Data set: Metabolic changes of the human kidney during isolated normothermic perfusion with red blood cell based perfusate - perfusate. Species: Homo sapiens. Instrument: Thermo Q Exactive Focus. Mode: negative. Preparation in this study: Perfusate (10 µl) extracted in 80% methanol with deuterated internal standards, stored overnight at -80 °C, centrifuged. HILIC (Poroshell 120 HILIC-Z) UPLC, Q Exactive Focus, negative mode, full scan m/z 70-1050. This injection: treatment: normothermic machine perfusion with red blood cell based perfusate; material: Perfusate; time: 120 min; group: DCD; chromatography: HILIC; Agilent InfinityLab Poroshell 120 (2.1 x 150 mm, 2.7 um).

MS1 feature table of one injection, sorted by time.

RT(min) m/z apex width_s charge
5.70 174.002 2.4e5 71 -
5.70 152.035 9.0e4 35 -
5.70 175.098 3.1e4 16 -
5.71 257.240 5.2e4 15 -
5.71 392.959 4.0e4 7 -
5.71 89.002 2.3e5 2 1
5.72 129.017 9.3e4 71 -
5.73 151.042 3.8e4 29 -
5.73 203.045 3.5e4 2 -
5.73 89.002 2.5e5 3 1
5.74 167.837 1.3e5 41 -
5.74 177.012 3.0e4 28 -
5.74 89.047 2.4e5 3 1
5.74 157.012 9.4e4 119 -
5.75 89.001 1.5e5 1 -
5.75 180.078 6.4e4 238 -
5.75 139.016 3.3e4 7 -
5.76 119.061 8.5e4 268 -
5.77 235.120 6.0e4 271 -
5.77 89.003 1.8e5 2 -
5.77 249.078 3.4e4 3 -
5.78 89.047 2.4e5 4 -
5.79 162.957 3.5e4 44 -
5.81 210.125 3.0e4 18 -
5.82 105.019 4.1e4 5 -
5.82 89.007 3.4e4 7 -
5.82 132.035 3.3e4 66 -
5.83 125.900 3.0e4 5 -
5.83 89.048 1.9e5 2 -
5.83 89.042 3.7e4 11 -
5.88 89.047 1.8e5 4 -
5.88 118.927 3.9e4 74 -
5.89 89.002 1.8e5 5 -
5.89 319.152 4.4e4 114 -
5.92 152.035 7.1e4 197 -
5.93 89.047 1.6e5 2 -
5.94 150.075 4.1e4 239 -
5.96 311.071 1.9e5 31 -
5.96 374.066 1.2e5 31 -
6.00 89.047 1.6e5 4 -
6.01 182.028 8.3e4 35 -
6.02 121.031 2.7e5 133 -
6.02 312.074 3.6e4 24 -
6.05 89.047 1.2e5 4 -
6.10 89.047 1.2e5 5 -
6.14 135.045 4.7e4 158 -
6.18 89.046 1.1e5 4 -
6.19 132.012 8.6e4 44 -
6.20 89.002 1.2e5 2 -
6.21 89.047 1.1e5 6 -
6.22 89.003 6.9e4 2 -
6.27 134.080 4.0e4 230 -
6.29 89.047 7.6e4 3 -
6.29 89.002 9.7e4 3 -
6.31 89.046 9.9e4 3 -
6.31 160.061 6.0e4 56 -
6.38 326.099 1.2e5 38 -
6.40 155.874 5.0e4 94 -
6.40 282.252 4.4e4 98 -
6.40 127.001 1.3e5 39 -
6.43 127.001 1.3e5 3 -
6.46 89.047 8.2e4 4 -
6.50 126.905 4.4e4 117 -
6.53 89.002 7.9e4 5 -
6.59 176.983 4.3e4 74 -
6.61 171.947 3.6e4 66 -
6.66 89.002 7.3e4 9 -
6.68 247.892 3.2e4 42 -
6.68 248.080 4.5e4 1 -
6.69 104.043 5.2e4 36 -
6.71 201.057 1.3e5 38 -
6.71 200.061 4.2e4 22 -
6.71 189.049 3.3e4 11 -
6.72 89.003 5.9e4 5 -
6.78 245.895 2.0e5 143 -
6.81 89.048 4.5e4 3 -
6.94 248.079 3.5e4 2 -
6.97 89.047 3.8e4 3 -
7.04 140.986 8.9e4 108 -
7.05 181.063 4.2e4 12 -
7.06 89.047 3.8e4 6 -
7.09 89.002 3.7e4 14 -
7.12 554.346 3.7e4 24 -
7.13 217.039 3.4e4 12 -
7.21 217.039 4.3e4 6 -
7.21 164.839 3.8e4 34 -
7.26 283.094 1.7e5 41 -
7.26 217.878 4.3e4 91 -
7.30 163.840 1.3e5 54 -
7.30 282.097 4.5e4 37 -
7.30 297.080 3.0e4 44 -
7.30 280.083 3.7e4 36 -
7.32 276.077 8.4e4 37 -
7.32 373.061 3.9e4 43 -
7.33 382.955 3.2e4 29 -
7.38 272.098 3.7e4 46 -
7.41 165.837 1.1e5 60 -
7.41 143.991 4.6e4 74 -
7.44 194.046 6.2e4 21 -
7.46 217.039 7.1e4 10 -
